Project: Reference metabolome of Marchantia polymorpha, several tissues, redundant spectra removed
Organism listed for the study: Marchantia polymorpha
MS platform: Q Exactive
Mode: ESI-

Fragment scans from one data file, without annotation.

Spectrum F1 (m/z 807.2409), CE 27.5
s (>50%): 96.9587.

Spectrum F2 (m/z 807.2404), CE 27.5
s (>50%): 96.9587.

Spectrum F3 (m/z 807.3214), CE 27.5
s (>50%): 96.9587 713.2948 731.3051. m (15-50%): 94.0284 120.0806 137.0707 149.0710 279.1137 291.1138 293.1293 606.2581 701.2966 745.3204 763.3300. w (<15%): 119.0602 138.0549 147.0919 161.0712 220.1092 264.0908 265.0986 277.0980 278.1058 292.1227 653.2746 671.2885 703.3051 733.3241.

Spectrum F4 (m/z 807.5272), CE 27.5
s (>50%): 249.1859 279.2330. m (15-50%): 59.0124 277.2173. w (<15%): 251.2015 253.0930.

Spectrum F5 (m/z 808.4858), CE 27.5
s (>50%): 61.9869.

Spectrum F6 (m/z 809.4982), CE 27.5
s (>50%): 61.9868 349.1415. m (15-50%): 206.8961 220.1957 549.0814.

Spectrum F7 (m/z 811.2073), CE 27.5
s (>50%): 269.0498 313.0397 553.1186. w (<15%): 267.0340 509.1280.

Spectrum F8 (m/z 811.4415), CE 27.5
s (>50%): 249.1852 289.1817. m (15-50%): 60.0097 74.1005 109.0921 131.0261 133.1183 171.9062 188.0152 198.2541 323.8893 344.1733 356.3741 540.8412 811.4417.

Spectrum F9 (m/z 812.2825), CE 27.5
s (>50%): 319.1296 691.2625. m (15-50%): 120.0442 150.0551 168.0657 615.2473 641.2298 659.2360 673.2538. w (<15%): 108.0442 122.0600 138.0547 201.1028 213.1032 229.0987 243.1134 257.1295 301.1201 311.1032 339.0992 372.1370 374.1531 392.1615 416.1610 434.1719 597.2363 629.2268 661.2549.

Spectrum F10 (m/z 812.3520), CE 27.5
s (>50%): 617.2593 720.3031 762.3202 780.3241. m (15-50%): 94.0283 133.0756 147.0917 162.0554 251.1187 264.0911 265.0985 269.1301 277.0978 279.1143 285.0406 293.1296 431.1851 557.2401 599.2535 702.2955 752.3293. w (<15%): 120.0806 152.0708 239.1188 267.1147 278.1050 370.1582 587.2484.

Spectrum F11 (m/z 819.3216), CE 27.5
s (>50%): 725.2950 743.3065. m (15-50%): 150.0554 201.1019 229.0980 301.1184 319.1308 713.2969 775.3303. w (<15%): 59.0124 96.9586 99.0550 121.0757 136.0391 213.1032 229.1341 234.1247 335.1261 358.1171 374.1510 392.1610 416.1613 432.1588 643.2441 660.2706 681.2983 692.2946 699.3158.

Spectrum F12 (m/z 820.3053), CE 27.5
s (>50%): 726.2787 744.2897. m (15-50%): 96.9587 319.1304 714.2790 776.3143. w (<15%): 100.0389 119.0601 122.0598 132.0442 136.0391 150.0552 152.0708 161.1074 187.0869 191.1184 201.1028 217.0975 229.0982 297.1244 301.1191 359.1254 416.1606 432.1565 446.1732 682.2869 708.2661 758.3029.
